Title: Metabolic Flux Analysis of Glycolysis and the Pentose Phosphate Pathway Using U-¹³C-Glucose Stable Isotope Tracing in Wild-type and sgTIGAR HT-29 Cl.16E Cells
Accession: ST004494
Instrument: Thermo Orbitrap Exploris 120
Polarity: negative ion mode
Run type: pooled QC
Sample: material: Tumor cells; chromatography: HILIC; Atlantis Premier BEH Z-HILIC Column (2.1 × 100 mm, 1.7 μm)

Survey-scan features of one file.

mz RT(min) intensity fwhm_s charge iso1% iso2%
88.9880 6.71 8.3e4 4 - - -
112.9992 6.71 3.5e4 2 - - -
130.0874 6.72 2.2e5 9 - - -
99.9258 6.72 4.7e4 5 - - -
155.0461 6.72 2.1e4 5 - - -
92.0254 6.73 1.1e5 4 - - -
126.0309 6.73 5.9e4 8 - - -
136.0264 6.73 4.4e4 16 - - -
113.0244 6.73 3.5e4 4 - - -
118.9269 6.73 2.5e4 7 - - -
117.9287 6.73 9.4e4 9 - - -
98.9490 6.73 6.3e4 6 - - -
129.0193 6.74 6.4e4 5 - - -
118.0512 6.74 4.6e4 6 - - -
136.8917 6.75 1.4e5 8 - - -
135.8948 6.75 5.6e4 21 - - -
76.9701 6.75 3.1e4 2 - - -
112.9225 6.76 5.7e4 17 - - -
118.9926 6.76 4.4e4 6 - - -
87.0088 6.77 1.3e5 5 - - -
80.0017 6.77 1.1e5 5 - - -
118.0159 6.77 7.5e4 3 - - -
85.0295 6.77 2.9e5 6 1 5 -
108.0316 6.77 3.7e4 6 - - -
95.0138 6.77 2.2e4 5 - - -
88.9880 6.78 1.4e5 9 - - -
113.0244 6.78 9.2e4 5 1 7 -
75.0088 6.78 5.7e4 34 - - -
98.9490 6.78 5.7e4 2 - - -
101.0244 6.78 3.8e4 7 - - -
100.9336 6.78 3.0e4 5 - - -
115.9207 6.78 3.0e4 5 - - -
74.0248 6.79 1.4e5 4 - - -
92.0254 6.79 9.5e4 2 - - -
94.9806 6.79 9.0e4 5 - - -
131.0349 6.79 7.4e4 2 - - -
83.0251 6.80 1.0e5 4 - - -
99.9258 6.81 6.2e4 5 - - -
125.0245 6.81 2.5e4 4 1 11 -
130.0874 6.81 2.1e5 3 - - -
116.0717 6.81 1.4e5 7 - - -
94.0298 6.81 2.2e4 6 - - -
134.0472 6.82 2.6e5 3 - - -
71.0139 6.82 1.3e5 5 - - -
136.8917 6.82 1.3e5 3 - - -
131.0350 6.82 1.3e5 3 1 6 -
135.0424 6.82 1.1e5 4 - - -
101.0608 6.82 1.1e5 13 - - -
87.0451 6.82 6.4e4 4 1 4 -
126.0309 6.82 6.1e4 8 - - -
102.0560 6.82 4.7e4 8 - - -
106.0411 6.82 3.8e4 26 - - -
80.0016 6.83 1.1e5 2 - - -
112.0153 6.83 5.0e4 24 - - -
112.9993 6.83 3.3e4 4 - - -
116.0717 6.84 1.4e5 2 - - -
117.9287 6.84 1.1e5 2 - - -
118.0159 6.84 7.5e4 6 - - -
99.9258 6.84 6.6e4 3 - - -
101.0244 6.84 3.6e4 15 1 9 -
143.9156 6.85 5.7e4 16 - - -
118.9926 6.85 4.5e4 5 - - -
118.9269 6.85 2.9e4 15 - - -
121.0159 6.85 7.9e4 2 - - -
98.9490 6.85 7.1e4 5 - - -
109.0156 6.85 5.3e4 6 1 6 -
94.0298 6.85 2.1e4 2 - - -
92.0254 6.86 1.1e5 10 - - -
83.0251 6.86 1.0e5 5 - - -
72.9931 6.86 9.6e4 10 - - -
94.9806 6.86 9.3e4 7 - - -
96.0091 6.86 7.3e4 6 - - -
93.0094 6.87 1.4e5 52 - - -
74.0247 6.87 1.4e5 2 - - -
76.9700 6.87 3.8e4 15 - - -
100.9461 6.87 2.7e4 36 - - -
133.0182 6.87 2.2e4 3 - - -
112.9993 6.88 3.4e4 4 - - -
80.0016 6.89 1.0e5 6 - - -
118.9183 6.89 2.3e4 29 - - -
118.0162 6.89 6.4e4 4 - - -
114.9341 6.89 4.8e4 27 - - -
109.0408 6.89 2.9e4 20 - - -
96.9601 6.89 2.6e4 34 - - -
116.0717 6.90 1.4e5 5 - - -
96.0203 6.90 1.2e5 7 - - -
109.0156 6.90 4.8e4 5 - - -
108.0318 6.90 3.1e4 4 - - -
98.9490 6.91 7.3e4 5 - - -
145.0268 6.91 7.3e4 5 - - -
94.0298 6.91 2.4e4 9 1 9 -
74.0247 6.92 1.4e5 2 - - -
72.9931 6.93 9.5e4 3 - - -
126.0309 6.93 5.8e4 6 - - -
98.0248 6.93 5.5e4 3 - - -
119.9470 6.93 3.8e4 8 - - -
78.9189 6.93 3.7e4 15 - - -
112.9993 6.93 3.1e4 2 - - -
136.0264 6.94 4.3e4 7 - - -
117.9287 6.95 1.0e5 2 - - -
